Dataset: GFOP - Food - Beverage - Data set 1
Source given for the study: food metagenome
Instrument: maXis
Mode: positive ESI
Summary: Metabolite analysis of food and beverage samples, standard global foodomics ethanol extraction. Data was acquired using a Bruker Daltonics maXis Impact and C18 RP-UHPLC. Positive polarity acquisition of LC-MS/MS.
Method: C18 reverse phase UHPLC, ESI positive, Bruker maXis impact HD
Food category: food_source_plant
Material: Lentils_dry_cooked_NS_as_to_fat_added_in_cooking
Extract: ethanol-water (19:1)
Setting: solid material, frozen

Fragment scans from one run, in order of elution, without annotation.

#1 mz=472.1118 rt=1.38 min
Ion m/z|norm. int.
139.038|999
123.044|223
291.086|149
337.087|125
140.041|115
207.066|109
165.056|105
147.042|100
273.075|75
181.048|57

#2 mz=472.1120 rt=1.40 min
Ion m/z|norm. int.
139.039|999
123.044|376
165.055|182
291.086|150
207.065|140
337.090|111
140.043|102
147.044|88
273.078|81
181.045|72

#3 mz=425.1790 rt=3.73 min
Ion m/z|norm. int.
425.177|999
161.133|138
207.135|59
263.126|39

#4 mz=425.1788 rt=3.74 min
Ion m/z|norm. int.
425.178|999
203.050|44
305.136|34

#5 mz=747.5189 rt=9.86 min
Ion m/z|norm. int.
575.504|999
603.536|743
576.508|395
184.074|376
604.538|344
337.273|105
577.509|92
263.237|91
605.545|83
123.116|77

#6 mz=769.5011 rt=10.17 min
Ion m/z|norm. int.
195.004|999
184.074|327
769.503|306
575.502|205
576.511|119
601.522|111
597.486|86
196.006|47
602.524|45
577.508|41

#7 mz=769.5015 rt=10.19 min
Ion m/z|norm. int.
195.003|999
184.074|321
769.500|313
575.505|175
601.519|148
597.486|129
576.507|71
579.537|53
599.507|44
263.240|43

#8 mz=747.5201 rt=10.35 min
Ion m/z|norm. int.
575.506|999
603.537|659
576.511|467
184.073|384
604.538|225
605.547|97
337.274|94
263.235|90
577.513|88
239.235|62

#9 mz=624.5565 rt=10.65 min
Ion m/z|norm. int.
622.029|999
623.032|184
540.006|101

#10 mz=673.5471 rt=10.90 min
Ion m/z|norm. int.
673.552|999
575.501|187
576.505|176
577.510|83
263.236|60
158.083|58
578.514|55

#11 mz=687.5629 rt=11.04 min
Ion m/z|norm. int.
687.565|999
684.552|27
685.452|21
190.901|18
575.501|16
685.564|13
602.515|13
563.549|12

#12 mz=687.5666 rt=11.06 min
Ion m/z|norm. int.
687.566|999
190.902|75
386.346|50
685.429|40

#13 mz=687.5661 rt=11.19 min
Ion m/z|norm. int.
687.565|999
687.390|9

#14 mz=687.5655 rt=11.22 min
Ion m/z|norm. int.
687.567|999
684.543|9
190.904|8
575.508|8
158.086|7
615.554|7

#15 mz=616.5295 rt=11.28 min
Ion m/z|norm. int.
540.006|999
616.527|705
477.987|457
558.015|425
413.981|254
393.969|244
475.991|220
351.962|178
455.987|171
331.956|117

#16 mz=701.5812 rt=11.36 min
Ion m/z|norm. int.
701.580|999
616.530|11

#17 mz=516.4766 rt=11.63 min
Ion m/z|norm. int.
516.475|999
115.968|49

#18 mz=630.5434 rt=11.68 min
Ion m/z|norm. int.
630.544|999

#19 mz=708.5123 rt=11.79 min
Ion m/z|norm. int.
551.330|999
607.393|929
663.455|861
495.266|611
664.463|381
608.392|350
552.334|297
496.270|199
439.204|101
665.457|89

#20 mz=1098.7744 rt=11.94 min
Ion m/z|norm. int.
307.264|999
1098.781|650
308.266|306
263.238|280
133.086|189
245.226|144
904.552|90
281.249|67
321.245|58
161.130|57

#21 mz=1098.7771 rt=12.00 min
Ion m/z|norm. int.
307.264|999
1098.776|668
263.237|269
308.266|200
245.229|192
133.087|90
905.057|66
283.178|63
904.546|59
89.059|57

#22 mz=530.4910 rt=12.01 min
Ion m/z|norm. int.
530.490|999
529.410|29
530.399|25

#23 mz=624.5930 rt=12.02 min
Ion m/z|norm. int.
622.029|999
623.032|181
540.005|109
477.991|53
558.019|44
588.571|42

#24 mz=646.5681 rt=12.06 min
Ion m/z|norm. int.
644.559|999
646.568|108

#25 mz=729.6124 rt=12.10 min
Ion m/z|norm. int.
729.613|999
666.541|51
685.440|38
644.558|27
667.547|22
686.439|21

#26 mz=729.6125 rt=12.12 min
Ion m/z|norm. int.
729.612|999
729.500|25
729.745|9

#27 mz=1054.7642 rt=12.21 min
Ion m/z|norm. int.
307.264|999
1054.755|823
263.234|268
308.265|254
245.228|181
309.274|136
865.635|111
195.124|105
822.611|104
177.113|96

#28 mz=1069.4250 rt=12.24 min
Ion m/z|norm. int.
307.264|999
1069.426|579
308.269|351
263.239|205
1067.733|122
133.087|101
245.227|89
821.611|79
861.016|69
909.655|57

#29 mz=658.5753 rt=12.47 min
Ion m/z|norm. int.
658.575|999
656.563|5

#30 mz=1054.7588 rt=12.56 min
Ion m/z|norm. int.
307.264|999
1054.758|592
308.271|189
263.236|160
133.086|148
245.229|81
821.606|80
239.147|77
309.278|70
822.618|68

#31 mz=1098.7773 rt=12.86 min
Ion m/z|norm. int.
307.264|999
1098.778|986
263.237|286
308.271|221
245.222|124
177.115|88
195.121|87
281.249|87
283.175|77
246.231|72

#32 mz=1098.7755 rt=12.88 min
Ion m/z|norm. int.
307.266|999
1098.775|882
308.268|295
263.236|286
245.227|170
133.085|117
177.112|116
904.556|87
147.119|74
207.176|65

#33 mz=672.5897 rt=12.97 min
Ion m/z|norm. int.
672.592|999
670.570|16

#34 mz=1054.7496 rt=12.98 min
Ion m/z|norm. int.
307.264|999
1054.755|739
308.265|283
263.238|255
133.086|146
245.228|127
821.604|111
283.177|91
1053.063|84
1052.770|80

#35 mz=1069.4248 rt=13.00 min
Ion m/z|norm. int.
307.264|999
1069.425|696
263.237|203
308.268|155
309.276|102
133.087|85
283.176|79
245.226|76
822.623|72
865.626|64

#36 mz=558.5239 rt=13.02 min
Ion m/z|norm. int.
558.523|999
557.450|56

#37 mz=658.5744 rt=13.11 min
Ion m/z|norm. int.
658.576|999
658.470|32

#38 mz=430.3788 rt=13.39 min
Ion m/z|norm. int.
165.091|999
164.084|305
430.377|240
205.123|95
166.096|79
136.087|54
137.094|54
